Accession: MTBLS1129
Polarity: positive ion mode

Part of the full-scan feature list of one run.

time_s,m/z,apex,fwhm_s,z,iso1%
637,479.723,3.6e3,3,-,-
637,167.986,8.5e3,4,-,-
637,402.741,8.3e3,3,-,-
637,135.992,6.8e3,3,-,-
637,327.202,5.8e3,5,-,-
637,408.789,5.2e3,4,-,-
637,466.217,3.2e3,3,-,-
638,247.891,2.4e4,3,-,-
638,124.957,1.7e4,4,-,-
638,261.891,1.3e4,2,-,-
638,953.422,1.2e4,1,-,-
638,299.891,9.6e3,4,-,-
638,155.975,6.6e3,8,-,-
638,979.443,4.6e3,1,-,-
638,305.900,3.7e3,3,-,-
638,227.945,3.2e3,10,-,-
638,359.818,3.1e3,3,-,-
638,94.965,3.1e3,4,-,-
638,369.351,1.6e4,4,1,31
638,225.911,1.5e4,3,-,-
638,163.098,8.9e3,8,-,-
638,254.915,8.3e3,3,-,-
638,127.968,8.1e3,3,-,-
638,277.860,7.6e3,3,-,-
638,238.943,6.1e3,4,-,-
638,296.859,4.6e3,4,-,-
638,213.888,4.5e3,3,-,-
638,197.916,4.0e3,3,-,-
638,72.938,3.7e3,28,-,-
638,174.954,2.6e4,3,-,-
638,258.887,2.4e4,14,-,-
638,90.508,2.3e4,5,-,-
638,111.984,2.1e4,15,-,-
638,126.970,1.5e4,5,-,-
638,133.928,1.2e4,3,-,-
638,125.083,9.9e3,8,-,-
638,91.506,9.0e3,5,-,-
638,99.513,8.9e3,5,-,-
638,279.096,6.5e3,3,-,-
638,243.922,5.2e3,6,-,-
638,279.859,5.0e3,3,-,-
638,100.512,4.0e3,5,-,-
638,199.977,3.4e3,2,-,-
638,304.895,3.2e3,7,-,-
639,247.167,1.8e4,4,-,-
639,186.955,8.6e3,5,-,-
639,108.962,6.8e3,5,-,-
639,156.986,6.7e3,5,-,-
639,279.092,6.6e3,6,-,-
639,136.463,6.2e3,6,-,-
639,294.860,4.9e3,2,-,-
639,117.959,4.6e3,6,-,-
639,245.914,4.4e3,6,-,-
639,195.993,4.4e3,8,-,-
639,201.974,4.1e3,4,-,-
639,280.887,4.0e3,5,-,-
639,275.888,1.6e4,4,-,-
639,276.895,1.6e4,6,-,-
639,98.513,1.3e4,15,-,-
639,278.894,1.1e4,6,-,-
639,165.113,8.8e3,5,-,-
639,149.957,6.7e3,6,-,-
639,82.015,5.9e3,14,-,-
639,149.083,5.6e3,6,-,-
639,90.008,5.5e3,6,-,-
639,88.510,3.3e3,5,-,-
639,276.899,1.7e4,5,-,-
639,68.994,1.3e4,7,-,-
639,303.885,9.4e3,7,1,30
639,184.985,5.1e3,4,-,-
639,363.788,3.4e3,21,-,-
640,112.957,1.7e4,13,-,-
640,61.008,8.0e3,8,-,-
640,176.972,1.4e4,15,-,-
640,265.900,5.5e3,7,-,-
641,118.066,1.2e4,11,1,11
641,154.005,4.6e3,14,-,-
641,56.966,3.7e3,14,-,-
641,129.068,3.3e3,4,-,-
641,199.987,3.1e3,3,-,-
641,191.941,4.3e3,15,-,-
641,262.919,4.3e3,6,-,-
641,81.522,2.6e4,9,-,-
641,236.939,7.7e3,10,-,-
641,325.869,4.2e3,8,-,-
641,73.532,3.4e3,10,-,-
641,211.954,3.3e3,21,-,-
642,123.040,1.7e4,15,-,-
642,167.013,2.4e4,19,-,-
642,241.999,3.4e3,8,-,-
642,208.944,2.0e4,14,-,-
642,237.907,6.5e3,6,-,-
642,148.977,6.3e3,16,-,-
642,257.979,5.9e3,12,-,-
642,372.870,4.7e3,11,-,-
642,282.907,4.3e3,3,-,-
642,167.550,3.5e3,12,-,-
642,297.875,8.1e3,10,-,-
643,126.956,7.5e3,31,-,-
643,244.946,5.8e3,11,-,-
